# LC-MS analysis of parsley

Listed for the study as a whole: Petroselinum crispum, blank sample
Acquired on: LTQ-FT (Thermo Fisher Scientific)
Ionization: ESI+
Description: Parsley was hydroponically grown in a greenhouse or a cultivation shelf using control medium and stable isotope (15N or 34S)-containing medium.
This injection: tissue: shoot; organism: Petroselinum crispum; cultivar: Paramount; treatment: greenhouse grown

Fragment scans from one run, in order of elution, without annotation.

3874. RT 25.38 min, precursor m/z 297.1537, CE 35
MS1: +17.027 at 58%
MAJOR (above 25% of base peak): [281.1341; 279.0603; 134.9920]
MINOR (below 25%): [280.1904; 261.1818; 253.1559; 251.1523; 243.1453; 211.0793; 98.9534]

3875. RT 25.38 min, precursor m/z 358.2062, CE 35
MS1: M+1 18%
MAJOR (above 25% of base peak): [152.0533; 150.9968]
MINOR (below 25%): [341.4113; 313.9651; 313.0915; 197.1561; 196.1391]

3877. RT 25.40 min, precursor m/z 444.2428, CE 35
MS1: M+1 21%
MAJOR (above 25% of base peak): [312.9065; 150.9779]
MINOR (below 25%): [400.1301; 312.0977]

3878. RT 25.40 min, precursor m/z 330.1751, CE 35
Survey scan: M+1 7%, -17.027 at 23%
MAJOR (above 25% of base peak): [312.8312; 167.9327]
MINOR (below 25%): [311.9882; 294.1904; 151.0328; 149.9868]

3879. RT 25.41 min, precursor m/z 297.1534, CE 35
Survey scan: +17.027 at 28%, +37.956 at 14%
MAJOR (above 25% of base peak): [281.1104; 279.0976; 253.1578; 134.9707]
MINOR (below 25%): [280.1664; 261.1498; 255.1242; 211.1643; 210.0679; 99.0090]

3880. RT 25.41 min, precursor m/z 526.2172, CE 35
MAJOR (above 25% of base peak): [508.0945; 392.7088; 364.2603; 300.2054; 182.9426; 182.0350]
MINOR (below 25%): [379.1395; 275.1943; 244.2354; 183.8221]

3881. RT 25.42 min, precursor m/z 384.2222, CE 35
MAJOR (above 25% of base peak): [366.1600; 264.1501; 131.9741]
MINOR (below 25%): [349.0583; 347.8289; 263.1941; 246.0455; 222.0289; 204.0753; 203.2231]

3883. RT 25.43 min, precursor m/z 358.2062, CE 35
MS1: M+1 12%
MAJOR (above 25% of base peak): [150.9922]
MINOR (below 25%): [312.7940]

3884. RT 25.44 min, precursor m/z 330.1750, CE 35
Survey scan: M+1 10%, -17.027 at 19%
MAJOR (above 25% of base peak): [312.7299; 168.0575]
MINOR (below 25%): [311.7503; 295.0273; 150.9816; 149.9895; 132.0130]

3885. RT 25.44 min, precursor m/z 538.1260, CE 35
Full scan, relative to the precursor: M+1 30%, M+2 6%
MAJOR (above 25% of base peak): [410.0874; 409.0924; 334.9833; 334.0087]
MINOR (below 25%): [521.1045; 318.1392; 307.0787; 306.0196; 232.0245; 231.0635]

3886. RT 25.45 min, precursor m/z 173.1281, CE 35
MAJOR (above 25% of base peak): [154.9420; 145.0042; 130.9268]
MINOR (below 25%): [156.0699; 131.9775; 129.9874; 129.0257; 127.0322; 99.0475; 80.9583]

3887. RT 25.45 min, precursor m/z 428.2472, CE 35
MAJOR (above 25% of base peak): [410.2053; 296.8940; 134.9083; 132.0742]
MINOR (below 25%): [419.0165; 411.0757; 300.1261; 296.1600; 279.1562; 206.2246]

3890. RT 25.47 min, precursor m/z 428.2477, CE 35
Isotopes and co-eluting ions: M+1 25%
MAJOR (above 25% of base peak): [410.1537; 297.0443; 135.0060; 132.0079]
MINOR (below 25%): [300.1516; 298.9892; 296.3387; 279.1743; 261.0692; 249.0930]

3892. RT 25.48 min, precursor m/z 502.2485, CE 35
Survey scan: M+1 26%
MAJOR (above 25% of base peak): [370.6958; 238.9801; 208.8531]
MINOR (below 25%): [484.0517; 295.0924; 264.0432; 162.9552]

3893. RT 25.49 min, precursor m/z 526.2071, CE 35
MAJOR (above 25% of base peak): [508.0626; 481.9207; 364.2208; 182.1252]
MINOR (below 25%): [492.3209; 428.2346; 395.0568; 350.9181; 345.9667; 283.0984]

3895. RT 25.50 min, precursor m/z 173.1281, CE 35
MAJOR (above 25% of base peak): [154.9722; 145.1173; 130.9856]
MINOR (below 25%): [156.1218; 152.1404; 136.9324; 131.9550; 126.9234; 116.9449; 94.9255]

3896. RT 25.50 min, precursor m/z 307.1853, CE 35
MAJOR (above 25% of base peak): [176.0646; 164.1048]
MINOR (below 25%): [289.0289; 260.9618; 129.9378]

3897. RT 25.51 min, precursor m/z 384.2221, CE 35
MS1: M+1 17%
MAJOR (above 25% of base peak): [366.3286; 264.1568; 132.0720]
MINOR (below 25%): [365.7161; 348.2277; 341.1680; 340.1613; 263.1662; 222.1917]

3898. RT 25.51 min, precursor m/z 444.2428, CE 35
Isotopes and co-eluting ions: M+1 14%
MAJOR (above 25% of base peak): [313.8815; 152.0592; 151.0064]
MINOR (below 25%): [427.2864; 417.3637; 312.7411; 283.2421]

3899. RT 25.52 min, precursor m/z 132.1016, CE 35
MAJOR (above 25% of base peak): [85.9012]

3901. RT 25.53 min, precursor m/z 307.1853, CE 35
MAJOR (above 25% of base peak): [176.1089]
MINOR (below 25%): [289.0770; 260.8819; 164.0420; 129.9739]

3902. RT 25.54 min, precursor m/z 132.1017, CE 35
MAJOR (above 25% of base peak): [85.9884]

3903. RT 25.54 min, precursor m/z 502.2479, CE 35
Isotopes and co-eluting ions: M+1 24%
MAJOR (above 25% of base peak): [294.8322; 238.9832; 208.8651]
MINOR (below 25%): [484.1512; 258.9443; 190.9461; 144.9975]

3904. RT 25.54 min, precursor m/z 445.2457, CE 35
MAJOR (above 25% of base peak): [313.9114; 152.0061; 151.0281]
MINOR (below 25%): [427.1446; 417.2623; 407.9963; 401.2115; 312.7987; 283.0736]

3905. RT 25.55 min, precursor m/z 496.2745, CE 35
MAJOR (above 25% of base peak): [478.1005; 367.1371; 349.0971; 331.1432; 320.8785; 302.8335; 267.1358]
MINOR (below 25%): [421.1037; 356.1409; 338.7837]

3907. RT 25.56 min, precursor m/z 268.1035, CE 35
MAJOR (above 25% of base peak): [135.9554]

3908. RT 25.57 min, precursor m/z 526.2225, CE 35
MAJOR (above 25% of base peak): [508.6536; 507.9347; 395.1313; 364.1456; 346.0984; 300.0801; 267.2487; 243.9236; 233.0662; 197.1049]

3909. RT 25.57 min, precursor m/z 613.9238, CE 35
MAJOR (above 25% of base peak): [595.3280; 530.2663; 484.1303; 355.1653]
MINOR (below 25%): [597.4671; 562.4649; 485.2423; 451.2057; 348.4060; 283.0595]

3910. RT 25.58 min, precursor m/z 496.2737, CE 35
MAJOR (above 25% of base peak): [478.1115; 367.1065; 349.2125; 331.0286; 320.9001]
MINOR (below 25%): [356.1971; 338.9866; 303.0600; 267.1522; 178.9727]

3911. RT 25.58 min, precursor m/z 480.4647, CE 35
MAJOR (above 25% of base peak): [352.1590; 305.1666]
MINOR (below 25%): [463.3614; 462.2698; 318.0904]

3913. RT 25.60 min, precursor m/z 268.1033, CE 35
MAJOR (above 25% of base peak): [135.9308]

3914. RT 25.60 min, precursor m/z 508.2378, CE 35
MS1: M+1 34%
MAJOR (above 25% of base peak): [490.0291; 196.8954; 179.0829]
MINOR (below 25%): [379.0563; 358.1761; 346.1718; 341.2062; 322.8898; 180.9026; 146.9184]

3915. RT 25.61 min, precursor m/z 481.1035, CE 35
MAJOR (above 25% of base peak): [352.0497]
MINOR (below 25%): [463.1713; 305.1822]

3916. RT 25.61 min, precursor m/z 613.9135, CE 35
MAJOR (above 25% of base peak): [595.5912; 485.1497; 484.2318; 482.1706; 387.9288; 355.2110]
MINOR (below 25%): [578.5565; 569.3142; 498.8880; 467.1087]

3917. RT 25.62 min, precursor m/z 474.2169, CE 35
MAJOR (above 25% of base peak): [456.2570; 438.1869; 409.2860; 324.9158; 312.1675; 294.1503; 181.0112]
MINOR (below 25%): [345.3503; 307.9969; 179.0316]

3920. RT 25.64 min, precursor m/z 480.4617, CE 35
MAJOR (above 25% of base peak): [352.0574]
MINOR (below 25%): [463.1444; 462.1811; 318.1158; 305.2140]

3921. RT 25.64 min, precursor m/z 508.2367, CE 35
MAJOR (above 25% of base peak): [490.1104; 196.9321; 179.0363]
MINOR (below 25%): [378.9803; 340.9061; 328.1213; 311.1206; 245.1177; 180.8588; 146.9459]

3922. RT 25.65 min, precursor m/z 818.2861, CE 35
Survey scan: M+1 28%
MAJOR (above 25% of base peak): [800.4633; 436.0388; 364.9171; 347.1379]
MINOR (below 25%): [774.4286; 594.2691; 478.1937; 374.1412; 332.0438; 329.0303]

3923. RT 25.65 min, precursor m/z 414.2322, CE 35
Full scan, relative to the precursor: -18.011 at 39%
MAJOR (above 25% of base peak): [252.0222; 132.0634]
MINOR (below 25%): [396.0452; 282.7380; 146.0054]

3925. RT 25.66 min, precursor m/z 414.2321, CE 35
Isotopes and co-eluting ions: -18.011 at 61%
MAJOR (above 25% of base peak): [252.0786; 131.9598]
MINOR (below 25%): [396.1922; 282.7934; 145.9936]

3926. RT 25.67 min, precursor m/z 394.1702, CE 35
MAJOR (above 25% of base peak): [376.0374; 364.1074; 358.2699; 356.9327; 318.9184; 247.0064; 197.0292]
MINOR (below 25%): [377.0573; 228.9592; 132.0241]

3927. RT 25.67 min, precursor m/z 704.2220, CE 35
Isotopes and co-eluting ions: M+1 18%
MAJOR (above 25% of base peak): [520.8245; 365.0485; 347.0431; 287.1218; 219.0486]
MINOR (below 25%): [668.0737; 572.0866; 450.7140; 375.1088; 364.4266]

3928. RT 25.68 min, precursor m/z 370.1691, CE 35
MAJOR (above 25% of base peak): [132.0936]
MINOR (below 25%): [353.1231; 352.3986; 347.8991; 335.1192; 328.2737; 310.2421; 304.7891; 301.2104; 208.1979]

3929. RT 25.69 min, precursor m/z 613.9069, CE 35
MAJOR (above 25% of base peak): [596.4031; 595.1893; 576.9597; 539.1945; 484.2094; 451.4365; 355.2604; 302.1030]
MINOR (below 25%): [499.3210; 483.4897]

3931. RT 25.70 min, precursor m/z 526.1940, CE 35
MAJOR (above 25% of base peak): [508.3303; 466.1979; 405.2528; 403.8809; 397.0457; 394.1151; 379.2853; 364.1272; 340.1038; 232.7700]

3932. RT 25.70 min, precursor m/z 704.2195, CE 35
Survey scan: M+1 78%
MAJOR (above 25% of base peak): [520.9764; 450.8469; 364.9395; 347.0974; 286.9604; 219.0637]
MINOR (below 25%): [650.9117; 520.1604; 328.9252; 269.0104]

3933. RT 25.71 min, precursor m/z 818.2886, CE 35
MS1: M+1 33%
MAJOR (above 25% of base peak): [799.9595; 496.4089; 450.8810; 436.1954; 364.8834; 346.9659; 287.2123]
MINOR (below 25%): [521.2142; 456.5571; 334.9178]

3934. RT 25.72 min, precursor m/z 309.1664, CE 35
MAJOR (above 25% of base peak): [224.0828]
MINOR (below 25%): [291.1557; 250.0268]

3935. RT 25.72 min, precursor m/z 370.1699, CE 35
MAJOR (above 25% of base peak): [208.0222; 132.0681]
MINOR (below 25%): [353.1749; 352.2116; 346.2229; 334.8260; 328.3539; 325.7311; 239.0937; 120.9328]

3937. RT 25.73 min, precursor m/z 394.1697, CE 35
MAJOR (above 25% of base peak): [376.0804; 358.7644; 246.9458; 196.9696; 179.1994]
MINOR (below 25%): [376.9756; 232.1522; 229.0528; 133.1416; 132.0717]

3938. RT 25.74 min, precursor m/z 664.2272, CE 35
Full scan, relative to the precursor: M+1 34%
MAJOR (above 25% of base peak): [628.9584; 628.2774; 454.8453; 438.3218; 364.7394; 264.8450]
MINOR (below 25%): [495.8455; 484.2616; 460.7667; 306.8351]

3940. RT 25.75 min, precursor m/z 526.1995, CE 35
MAJOR (above 25% of base peak): [508.3178; 507.7040; 397.0922; 363.1433; 300.3041]
MINOR (below 25%): [489.9821; 481.9705; 410.2189; 326.3545; 256.2008]

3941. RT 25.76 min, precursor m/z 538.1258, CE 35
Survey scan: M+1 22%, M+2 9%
MAJOR (above 25% of base peak): [411.1586; 410.2471; 336.0626; 335.0651; 334.0893]
MINOR (below 25%): [522.1845; 521.2297; 409.0820; 308.1339; 231.0532]

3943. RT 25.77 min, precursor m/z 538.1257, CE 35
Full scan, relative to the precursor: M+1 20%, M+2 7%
MAJOR (above 25% of base peak): [411.0743; 410.2780; 336.0959; 335.1572; 334.0333]
MINOR (below 25%): [522.1624; 409.0262; 319.0446; 308.0679; 231.1898]

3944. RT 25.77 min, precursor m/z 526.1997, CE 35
MAJOR (above 25% of base peak): [517.7720; 508.1973; 480.2548; 397.1981; 350.2125]
MINOR (below 25%): [493.9388; 379.0869; 361.1969; 237.2713; 183.9380]

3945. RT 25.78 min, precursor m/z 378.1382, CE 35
MAJOR (above 25% of base peak): [180.9370]
MINOR (below 25%): [216.2367]

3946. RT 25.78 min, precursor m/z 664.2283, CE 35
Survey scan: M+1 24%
MAJOR (above 25% of base peak): [628.7825; 541.9244; 496.5137; 438.7446; 364.9857; 364.3807; 322.8987; 307.0510; 264.8995; 211.0142]

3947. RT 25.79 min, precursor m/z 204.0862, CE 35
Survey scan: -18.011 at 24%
MAJOR (above 25% of base peak): [186.0149; 168.0854; 162.9674; 144.9616; 143.9173; 125.9186; 113.9285; 59.9415]
MINOR (below 25%): [186.9920; 156.0683]

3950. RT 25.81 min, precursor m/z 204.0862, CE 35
MAJOR (above 25% of base peak): [185.9772; 168.0133; 162.9755; 144.9732; 143.9440; 125.9600; 113.9781]
MINOR (below 25%): [186.9950; 157.9505; 155.9655]

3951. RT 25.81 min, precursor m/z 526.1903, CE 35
MAJOR (above 25% of base peak): [508.1285; 451.3159; 397.1105; 379.3856; 361.0477]
MINOR (below 25%): [477.8630; 433.1100; 344.2349; 300.1896; 225.0334]
